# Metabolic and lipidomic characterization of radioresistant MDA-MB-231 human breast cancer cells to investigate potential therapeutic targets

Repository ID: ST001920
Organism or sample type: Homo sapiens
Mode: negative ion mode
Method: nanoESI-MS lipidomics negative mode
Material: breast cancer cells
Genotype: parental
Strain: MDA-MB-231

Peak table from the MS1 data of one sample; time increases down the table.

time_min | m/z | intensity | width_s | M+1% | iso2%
0.28 | 1014.6 | 2.5e3 | 9 | - | -
0.28 | 589.0 | 5.2e3 | 17 | - | -
0.28 | 789.8 | 4.8e3 | 3 | - | -
0.28 | 593.7 | 4.6e3 | 1 | - | -
0.28 | 718.7 | 4.1e3 | 1 | - | -
0.28 | 510.4 | 3.0e3 | 1 | - | -
0.28 | 549.1 | 3.0e3 | 6 | - | -
0.28 | 838.4 | 2.9e3 | 4 | - | -
0.28 | 538.0 | 6.1e3 | 4 | - | -
0.28 | 632.1 | 2.9e3 | 7 | - | -
0.28 | 635.1 | 2.4e3 | 4 | - | -
0.28 | 559.5 | 6.1e3 | 4 | - | -
0.28 | 540.1 | 4.3e3 | 9 | - | -
0.28 | 508.5 | 3.9e3 | 4 | - | -
0.28 | 533.1 | 3.7e3 | 9 | - | -
0.28 | 1087.9 | 2.8e3 | 3 | - | -
0.28 | 636.2 | 2.5e3 | 5 | - | -
0.28 | 835.7 | 6.6e3 | 4 | 68 | -
0.28 | 818.4 | 6.5e3 | 6 | - | -
0.28 | 1067.5 | 4.4e3 | 5 | - | -
0.28 | 805.5 | 4.2e3 | 6 | - | -
0.28 | 556.4 | 4.1e3 | 2 | - | -
0.28 | 581.1 | 3.5e3 | 14 | - | -
0.28 | 552.2 | 3.2e3 | 4 | 55 | -
0.28 | 832.5 | 3.2e3 | 14 | - | -
0.28 | 580.5 | 2.7e3 | 1 | - | -
0.28 | 618.0 | 2.6e3 | 6 | - | -
0.29 | 1041.3 | 3.2e3 | 17 | - | -
0.29 | 762.7 | 3.1e3 | 2 | - | -
0.29 | 641.9 | 2.4e3 | 9 | - | -
0.29 | 608.2 | 6.6e3 | 7 | - | -
0.29 | 607.2 | 6.6e3 | 5 | - | -
0.29 | 568.1 | 6.2e3 | 5 | - | -
0.29 | 588.1 | 5.9e3 | 7 | - | -
0.29 | 595.2 | 5.3e3 | 4 | - | -
0.29 | 886.7 | 5.3e3 | 8 | - | -
0.29 | 640.1 | 3.8e3 | 5 | - | -
0.29 | 557.8 | 3.8e3 | 7 | - | -
0.29 | 509.8 | 3.5e3 | 4 | - | -
0.29 | 630.8 | 3.3e3 | 11 | - | -
0.29 | 600.3 | 3.1e3 | 3 | - | -
0.29 | 597.5 | 2.6e3 | 1 | - | -
0.29 | 1060.4 | 2.5e3 | 7 | - | -
0.29 | 617.0 | 3.8e3 | 9 | - | -
0.29 | 785.1 | 4.8e3 | 1 | - | -
0.29 | 568.3 | 4.6e3 | 1 | - | -
0.29 | 580.2 | 3.9e3 | 8 | - | -
0.29 | 774.4 | 3.2e3 | 3 | - | -
0.29 | 1086.5 | 2.8e3 | 4 | - | -
0.29 | 792.4 | 2.6e3 | 6 | - | -
0.29 | 624.2 | 2.4e3 | 5 | - | -
0.30 | 818.6 | 4.9e3 | 2 | - | -
0.30 | 716.6 | 3.0e3 | 2 | - | -
0.30 | 820.4 | 2.8e3 | 3 | 77 | -
0.30 | 1088.7 | 2.8e3 | 9 | - | -
0.30 | 640.1 | 3.0e3 | 6 | - | -
0.30 | 722.6 | 2.9e3 | 7 | - | -
0.30 | 578.2 | 5.6e3 | 13 | - | -
0.30 | 1066.6 | 3.4e3 | 4 | - | -
0.30 | 773.6 | 3.0e3 | 4 | - | -
0.30 | 759.6 | 6.7e3 | 4 | - | -
0.30 | 594.9 | 6.3e3 | 6 | - | -
0.30 | 748.6 | 5.5e3 | 5 | 39 | -
0.30 | 757.8 | 4.1e3 | 4 | - | -
0.30 | 556.5 | 3.6e3 | 3 | - | -
0.30 | 835.2 | 3.2e3 | 2 | - | -
0.30 | 576.2 | 3.2e3 | 2 | - | -
0.30 | 1068.5 | 3.2e3 | 4 | - | -
0.30 | 792.6 | 3.0e3 | 2 | - | -
0.30 | 832.0 | 2.8e3 | 2 | - | -
0.30 | 1012.6 | 2.7e3 | 4 | 89 | -
0.30 | 1065.2 | 2.6e3 | 7 | - | -
0.30 | 913.6 | 2.6e3 | 2 | - | -
0.30 | 718.6 | 5.3e3 | 4 | 48 | -
0.30 | 810.1 | 4.1e3 | 14 | - | -
0.30 | 617.4 | 3.0e3 | 1 | - | -
0.30 | 818.1 | 2.7e3 | 1 | - | -
0.30 | 580.7 | 2.6e3 | 1 | - | -
0.31 | 889.6 | 3.9e3 | 8 | - | -
0.31 | 613.9 | 3.7e3 | 1 | - | -
0.31 | 569.2 | 3.2e3 | 8 | - | -
0.31 | 1058.9 | 2.9e3 | 3 | 76 | -
0.31 | 816.5 | 2.7e3 | 5 | - | -
0.31 | 592.1 | 5.3e3 | 7 | - | -
0.31 | 864.7 | 4.3e3 | 3 | 56 | -
0.31 | 550.3 | 3.7e3 | 2 | - | -
0.31 | 1037.5 | 2.8e3 | 11 | 100 | -
0.31 | 804.6 | 2.7e3 | 2 | - | -
0.31 | 512.4 | 2.6e3 | 2 | - | -
0.31 | 777.6 | 2.5e3 | 4 | - | -
0.31 | 811.9 | 2.4e3 | 4 | - | -
0.31 | 761.4 | 6.0e3 | 12 | - | -
0.31 | 590.3 | 3.8e3 | 3 | - | -
0.31 | 606.4 | 3.1e3 | 3 | - | -
0.31 | 774.5 | 3.0e3 | 7 | - | -
0.31 | 722.5 | 2.6e3 | 8 | 61 | -
0.31 | 778.6 | 2.5e3 | 7 | - | -
0.31 | 790.4 | 4.5e3 | 4 | - | -
0.31 | 805.8 | 3.8e3 | 7 | - | -
0.31 | 533.1 | 3.6e3 | 4 | - | -
0.31 | 551.1 | 3.5e3 | 5 | - | -
0.31 | 746.8 | 2.6e3 | 3 | - | -
0.31 | 745.6 | 2.5e3 | 4 | - | -
0.31 | 759.1 | 4.5e3 | 4 | - | -
0.31 | 748.3 | 3.8e3 | 2 | - | -
0.31 | 640.1 | 2.6e3 | 1 | - | -
0.32 | 615.9 | 5.8e3 | 4 | 55 | -
0.32 | 612.5 | 4.2e3 | 5 | - | -
0.32 | 1065.6 | 4.1e3 | 5 | - | -
0.32 | 615.7 | 4.0e3 | 5 | - | -
0.32 | 580.0 | 3.6e3 | 6 | - | -
0.32 | 512.1 | 2.9e3 | 10 | - | -
0.32 | 758.2 | 5.1e3 | 9 | - | -
0.32 | 593.1 | 3.4e3 | 5 | - | -
0.32 | 750.6 | 3.2e3 | 7 | - | -
0.32 | 1036.5 | 2.6e3 | 7 | - | -
0.32 | 641.2 | 2.4e3 | 3 | - | -
0.32 | 838.6 | 2.4e3 | 10 | - | -
0.32 | 508.2 | 2.4e3 | 8 | - | -
0.32 | 863.6 | 6.8e3 | 4 | 53 | -
0.32 | 560.0 | 6.0e3 | 12 | - | -
0.32 | 630.9 | 4.2e3 | 3 | - | -
0.32 | 576.1 | 3.4e3 | 10 | - | -
0.32 | 1068.8 | 3.0e3 | 8 | - | -
0.32 | 558.0 | 4.9e3 | 6 | - | -
0.32 | 559.9 | 4.5e3 | 3 | - | -
0.32 | 831.3 | 3.3e3 | 6 | - | -
0.32 | 557.0 | 4.9e3 | 6 | - | -
0.32 | 719.6 | 3.7e3 | 6 | - | -
0.32 | 776.7 | 3.6e3 | 1 | - | -
0.32 | 577.0 | 3.1e3 | 9 | - | -
0.32 | 1089.1 | 2.8e3 | 6 | 40 | -
0.32 | 568.9 | 2.8e3 | 3 | - | -
0.32 | 631.5 | 2.5e3 | 7 | - | -
0.33 | 789.6 | 4.5e3 | 1 | - | -
0.33 | 810.0 | 3.9e3 | 21 | - | -
0.33 | 783.5 | 3.4e3 | 2 | - | -
0.33 | 746.5 | 3.3e3 | 2 | - | -
0.33 | 816.4 | 3.0e3 | 3 | - | -
0.33 | 589.8 | 2.8e3 | 1 | - | -
0.33 | 862.6 | 2.6e3 | 4 | - | -
0.33 | 1088.7 | 2.5e3 | 16 | 46 | -
0.33 | 774.2 | 2.4e3 | 1 | - | -
0.33 | 606.9 | 5.3e3 | 7 | - | -
0.33 | 807.1 | 4.8e3 | 1 | - | -
0.33 | 889.7 | 3.6e3 | 4 | - | -
0.33 | 552.2 | 3.1e3 | 1 | - | -
0.33 | 820.5 | 2.6e3 | 10 | - | -
0.33 | 575.6 | 2.6e3 | 2 | - | -
0.33 | 623.8 | 2.5e3 | 4 | - | -
0.33 | 538.0 | 6.6e3 | 21 | - | -
0.33 | 596.5 | 4.5e3 | 2 | - | -
0.33 | 1040.3 | 3.8e3 | 19 | - | -
0.33 | 1069.8 | 3.1e3 | 7 | - | -
0.33 | 721.6 | 2.9e3 | 3 | - | -
0.33 | 784.2 | 4.1e3 | 13 | - | -
0.33 | 550.1 | 3.9e3 | 6 | - | -
0.33 | 746.6 | 3.1e3 | 4 | - | -
0.33 | 742.6 | 2.4e3 | 6 | - | -
0.34 | 789.4 | 6.8e3 | 6 | - | -
0.34 | 511.1 | 6.6e3 | 8 | - | -
0.34 | 819.4 | 4.0e3 | 7 | - | -
0.34 | 758.8 | 3.9e3 | 7 | - | -
0.34 | 591.1 | 3.7e3 | 6 | - | -
0.34 | 762.2 | 3.5e3 | 7 | 59 | -
0.34 | 533.0 | 2.9e3 | 1 | - | -
0.34 | 623.1 | 2.8e3 | 9 | - | -
0.34 | 598.3 | 2.6e3 | 11 | - | -
0.34 | 622.2 | 2.5e3 | 9 | - | -
0.34 | 614.1 | 4.3e3 | 10 | - | -
0.34 | 551.2 | 4.1e3 | 7 | - | -
0.34 | 632.9 | 3.5e3 | 13 | - | -
0.34 | 1040.9 | 2.7e3 | 2 | - | -
0.34 | 749.6 | 2.6e3 | 2 | - | -
0.34 | 636.9 | 2.5e3 | 6 | - | -
0.34 | 639.7 | 2.5e3 | 4 | - | -
0.34 | 809.7 | 4.1e3 | 23 | - | -
0.34 | 591.5 | 2.7e3 | 2 | - | -
0.34 | 631.4 | 2.6e3 | 2 | - | -
0.34 | 821.6 | 2.6e3 | 1 | - | -
0.34 | 1037.6 | 2.6e3 | 10 | - | -
0.34 | 610.2 | 6.8e3 | 3 | - | -
0.34 | 807.0 | 5.1e3 | 8 | - | -
0.34 | 631.0 | 3.7e3 | 2 | 62 | -
0.34 | 576.0 | 3.4e3 | 8 | - | -
0.34 | 1060.7 | 2.7e3 | 3 | - | -
0.34 | 874.6 | 2.4e3 | 2 | 68 | -
0.34 | 836.5 | 4.9e3 | 6 | 54 | -
0.34 | 773.6 | 2.8e3 | 5 | - | -
0.34 | 1039.0 | 2.6e3 | 2 | 99 | -
0.35 | 558.5 | 6.3e3 | 4 | - | -
0.35 | 808.6 | 5.3e3 | 16 | - | -
0.35 | 758.0 | 4.9e3 | 10 | - | -
0.35 | 596.7 | 3.1e3 | 2 | - | -
0.35 | 549.5 | 3.0e3 | 9 | - | -
0.35 | 833.9 | 2.9e3 | 2 | 66 | -
0.35 | 862.6 | 2.6e3 | 3 | - | -
0.35 | 1015.5 | 2.5e3 | 2 | - | -
0.35 | 484.1 | 2.4e3 | 3 | - | -
0.35 | 805.1 | 2.4e3 | 1 | - | -
0.35 | 821.5 | 2.4e3 | 9 | - | -
0.35 | 611.6 | 5.7e3 | 5 | - | -
0.35 | 590.3 | 3.7e3 | 5 | - | -
0.35 | 719.7 | 3.4e3 | 2 | - | -
0.35 | 640.0 | 2.9e3 | 6 | - | -
0.35 | 592.1 | 4.8e3 | 9 | - | -
0.35 | 534.3 | 3.9e3 | 3 | - | -
0.35 | 864.7 | 3.6e3 | 2 | 71 | -
0.35 | 1062.6 | 2.7e3 | 10 | - | -
0.35 | 777.5 | 2.6e3 | 5 | - | -
0.35 | 579.1 | 2.5e3 | 7 | - | -
0.35 | 890.7 | 2.5e3 | 2 | - | -
0.35 | 790.4 | 5.1e3 | 9 | - | -
0.35 | 789.1 | 4.8e3 | 3 | - | -
0.35 | 540.4 | 2.9e3 | 2 | - | -
0.35 | 507.1 | 2.9e3 | 10 | - | -
0.35 | 626.1 | 2.9e3 | 6 | - | -
0.35 | 883.6 | 2.8e3 | 6 | - | -
0.35 | 1012.6 | 2.5e3 | 4 | - | -
0.35 | 761.1 | 6.8e3 | 15 | 65 | -
0.35 | 593.7 | 6.0e3 | 3 | - | -
0.35 | 835.3 | 4.3e3 | 1 | - | -
0.35 | 784.4 | 4.1e3 | 4 | - | -
0.35 | 834.4 | 3.7e3 | 5 | - | -
0.35 | 834.2 | 3.1e3 | 3 | - | -
0.35 | 810.8 | 3.0e3 | 1 | - | -
0.35 | 567.7 | 3.0e3 | 1 | - | -
0.35 | 614.4 | 2.9e3 | 3 | - | -
0.35 | 1034.8 | 2.6e3 | 2 | 91 | -
0.36 | 609.6 | 5.5e3 | 8 | - | -
0.36 | 508.4 | 3.8e3 | 3 | - | -
0.36 | 749.5 | 2.9e3 | 6 | - | -
0.36 | 775.9 | 2.6e3 | 1 | - | -
0.36 | 608.2 | 6.0e3 | 10 | - | -
0.36 | 888.6 | 4.7e3 | 3 | - | -
0.36 | 806.5 | 3.6e3 | 1 | - | -
0.36 | 886.6 | 6.3e3 | 6 | - | -
0.36 | 560.1 | 5.7e3 | 9 | - | -
0.36 | 607.2 | 5.5e3 | 6 | - | -
0.36 | 587.6 | 4.9e3 | 5 | - | -
0.36 | 773.7 | 3.3e3 | 1 | - | -
0.36 | 792.6 | 2.8e3 | 1 | - | -
0.36 | 1061.0 | 2.7e3 | 1 | - | -
0.36 | 634.1 | 2.5e3 | 7 | - | -
0.36 | 789.2 | 6.5e3 | 11 | - | -
0.36 | 616.1 | 6.1e3 | 13 | - | -
0.36 | 596.2 | 5.4e3 | 7 | - | -
0.36 | 557.1 | 5.2e3 | 3 | - | -
0.36 | 833.7 | 3.8e3 | 7 | - | -
0.36 | 591.6 | 3.2e3 | 2 | - | -
0.36 | 842.5 | 2.4e3 | 9 | - | -
0.37 | 612.0 | 5.4e3 | 16 | - | -
0.37 | 616.4 | 5.0e3 | 2 | - | -
0.37 | 540.2 | 3.8e3 | 5 | - | -
0.37 | 632.9 | 3.7e3 | 8 | - | -
0.37 | 1041.5 | 3.5e3 | 3 | - | -
0.37 | 805.4 | 3.2e3 | 5 | - | -
0.37 | 1062.5 | 2.6e3 | 17 | - | -
0.37 | 844.4 | 2.6e3 | 9 | - | -
0.37 | 567.3 | 4.6e3 | 5 | - | -
0.37 | 597.2 | 3.5e3 | 7 | - | -
0.37 | 1068.1 | 3.3e3 | 8 | - | -
0.37 | 911.6 | 3.0e3 | 2 | - | -
0.37 | 624.1 | 2.7e3 | 7 | 60 | -
0.37 | 590.1 | 4.9e3 | 16 | - | -
0.37 | 888.6 | 4.2e3 | 4 | 75 | -
0.37 | 809.3 | 3.7e3 | 2 | - | -
0.37 | 774.5 | 3.4e3 | 4 | - | -
0.37 | 748.6 | 5.7e3 | 5 | - | -
0.37 | 615.7 | 3.7e3 | 2 | - | -
0.37 | 818.7 | 3.5e3 | 1 | - | -
0.37 | 615.2 | 2.5e3 | 1 | - | -
0.37 | 838.5 | 2.4e3 | 3 | - | -
0.37 | 582.4 | 6.6e3 | 10 | - | -
0.37 | 805.8 | 3.1e3 | 2 | - | -
0.37 | 1038.4 | 2.8e3 | 9 | - | -
0.38 | 758.4 | 5.4e3 | 5 | - | -
0.38 | 592.4 | 3.6e3 | 2 | - | -
0.38 | 510.4 | 3.5e3 | 5 | - | -
0.38 | 791.5 | 3.0e3 | 10 | - | -
0.38 | 551.9 | 2.8e3 | 3 | - | -
0.38 | 750.6 | 2.7e3 | 9 | - | -
0.38 | 631.8 | 2.6e3 | 3 | - | -
0.38 | 762.5 | 3.5e3 | 3 | 63 | -
0.38 | 746.5 | 2.7e3 | 4 | - | -
0.38 | 619.0 | 2.6e3 | 10 | - | -
0.38 | 532.9 | 2.6e3 | 2 | - | -
0.38 | 718.6 | 4.8e3 | 5 | - | -
0.38 | 776.6 | 4.2e3 | 7 | - | -
0.38 | 635.1 | 2.8e3 | 3 | - | -
0.38 | 766.5 | 2.5e3 | 6 | 68 | -
0.38 | 863.6 | 6.3e3 | 5 | - | -
0.38 | 578.4 | 3.9e3 | 5 | - | -
0.38 | 805.5 | 3.5e3 | 4 | - | -
0.38 | 508.3 | 3.2e3 | 5 | - | -
0.38 | 834.5 | 3.1e3 | 1 | - | -
0.38 | 1014.7 | 3.0e3 | 6 | - | -
0.38 | 569.2 | 2.8e3 | 7 | - | -
0.38 | 816.6 | 2.5e3 | 4 | - | -
0.38 | 784.0 | 5.0e3 | 3 | - | -
0.38 | 551.0 | 3.5e3 | 9 | - | -
0.38 | 1042.6 | 2.5e3 | 10 | 87 | -
0.39 | 806.5 | 3.8e3 | 3 | - | -
0.39 | 721.5 | 2.6e3 | 5 | - | -
0.39 | 634.6 | 2.5e3 | 7 | - | -
0.39 | 582.2 | 5.9e3 | 2 | - | -
0.39 | 864.6 | 4.3e3 | 6 | 45 | -
0.39 | 1039.3 | 3.0e3 | 15 | - | -
0.39 | 716.6 | 2.8e3 | 5 | - | -
0.39 | 634.4 | 2.8e3 | 15 | - | -
0.39 | 507.3 | 2.4e3 | 1 | - | -
0.39 | 538.5 | 5.8e3 | 2 | - | -
0.39 | 610.3 | 5.4e3 | 2 | - | -
0.39 | 804.6 | 3.3e3 | 8 | - | -
0.39 | 1064.7 | 3.2e3 | 12 | - | -
0.39 | 812.6 | 2.6e3 | 5 | - | -
0.39 | 633.7 | 2.5e3 | 7 | - | -
0.39 | 567.7 | 2.4e3 | 1 | - | -
0.39 | 511.0 | 6.7e3 | 6 | - | -
0.39 | 861.6 | 5.0e3 | 4 | 60 | -
0.39 | 552.1 | 3.6e3 | 5 | - | -
0.39 | 599.2 | 3.0e3 | 5 | - | -
0.39 | 744.7 | 2.9e3 | 1 | - | -
0.39 | 623.2 | 2.7e3 | 10 | - | -
0.40 | 833.5 | 4.3e3 | 3 | - | -
0.40 | 831.9 | 3.8e3 | 19 | - | -
0.40 | 579.1 | 3.7e3 | 5 | - | -
0.40 | 1036.9 | 2.4e3 | 2 | - | -
0.40 | 568.1 | 5.4e3 | 6 | - | -
0.40 | 566.8 | 3.9e3 | 2 | - | -
0.40 | 632.8 | 3.5e3 | 9 | - | -
0.40 | 748.4 | 3.5e3 | 2 | - | -
0.40 | 837.6 | 3.2e3 | 3 | - | -
0.40 | 1012.6 | 3.0e3 | 2 | - | -
0.40 | 792.5 | 2.9e3 | 2 | - | -
0.40 | 597.6 | 2.6e3 | 3 | - | -
0.40 | 507.1 | 2.6e3 | 8 | - | -
0.40 | 631.0 | 4.2e3 | 12 | - | -
0.40 | 534.0 | 4.0e3 | 2 | - | -
0.40 | 556.3 | 3.4e3 | 8 | - | -
0.40 | 911.6 | 3.2e3 | 3 | - | -
0.40 | 600.0 | 3.1e3 | 5 | 45 | -
0.40 | 600.0 | 3.1e3 | 10 | 45 | -
0.40 | 816.7 | 2.8e3 | 1 | - | -
0.40 | 716.5 | 2.5e3 | 7 | - | -
0.40 | 1062.3 | 2.5e3 | 6 | - | -
0.40 | 818.4 | 5.5e3 | 3 | - | -
0.40 | 775.6 | 3.8e3 | 9 | - | -
0.40 | 831.4 | 3.3e3 | 8 | - | -
0.40 | 618.1 | 3.1e3 | 13 | - | -
0.40 | 745.7 | 2.5e3 | 5 | - | -
0.40 | 861.8 | 3.7e3 | 1 | - | -
0.40 | 549.0 | 2.9e3 | 11 | - | -
0.40 | 1015.6 | 2.8e3 | 3 | - | -
0.41 | 596.2 | 5.7e3 | 7 | - | -
0.41 | 888.7 | 4.5e3 | 5 | - | -
0.41 | 606.2 | 4.3e3 | 6 | - | -
0.41 | 613.0 | 4.2e3 | 4 | - | -
0.41 | 758.8 | 4.0e3 | 5 | - | -
0.41 | 811.6 | 3.1e3 | 7 | - | -
0.41 | 832.7 | 3.0e3 | 9 | - | -
0.41 | 811.6 | 2.5e3 | 14 | - | -
0.41 | 762.7 | 2.5e3 | 2 | - | -
0.41 | 558.4 | 5.7e3 | 4 | - | -
0.41 | 556.9 | 5.6e3 | 9 | - | -
0.41 | 1065.5 | 3.3e3 | 8 | - | -
0.41 | 633.2 | 3.1e3 | 9 | - | -
0.41 | 534.2 | 3.8e3 | 1 | - | -
0.41 | 594.8 | 3.7e3 | 1 | - | -
0.41 | 783.3 | 3.2e3 | 1 | - | -
0.41 | 590.9 | 3.0e3 | 8 | - | -
0.41 | 646.9 | 2.4e3 | 4 | - | -
0.41 | 550.1 | 3.6e3 | 7 | - | -
0.41 | 576.1 | 3.5e3 | 11 | - | -
0.41 | 774.5 | 3.5e3 | 9 | - | -
0.41 | 806.2 | 3.2e3 | 2 | - | -
0.41 | 484.2 | 3.0e3 | 3 | - | -
0.41 | 1087.7 | 2.9e3 | 10 | - | -
0.41 | 886.6 | 5.5e3 | 5 | - | -
0.41 | 808.7 | 4.7e3 | 3 | - | -
0.41 | 836.5 | 4.5e3 | 4 | - | -
0.41 | 533.2 | 3.6e3 | 8 | - | -
0.41 | 1040.5 | 3.5e3 | 6 | - | -
0.41 | 639.9 | 3.1e3 | 11 | - | -
0.41 | 883.6 | 2.9e3 | 5 | - | -
0.41 | 606.1 | 2.7e3 | 2 | - | -
0.41 | 598.1 | 2.7e3 | 13 | - | -
0.41 | 862.7 | 2.5e3 | 1 | - | -
0.42 | 509.1 | 6.5e3 | 5 | - | -
0.42 | 863.7 | 5.5e3 | 4 | - | -
0.42 | 567.4 | 4.2e3 | 4 | - | -
0.42 | 578.4 | 3.8e3 | 2 | - | -
0.42 | 592.4 | 3.6e3 | 2 | - | -
0.42 | 580.8 | 3.2e3 | 4 | - | -
0.42 | 596.4 | 4.4e3 | 1 | - | -
0.42 | 784.0 | 4.0e3 | 9 | - | -
0.42 | 614.9 | 3.0e3 | 2 | - | -
0.42 | 600.9 | 2.7e3 | 5 | - | -
0.42 | 631.8 | 2.7e3 | 2 | - | -
0.42 | 617.1 | 2.5e3 | 1 | - | -
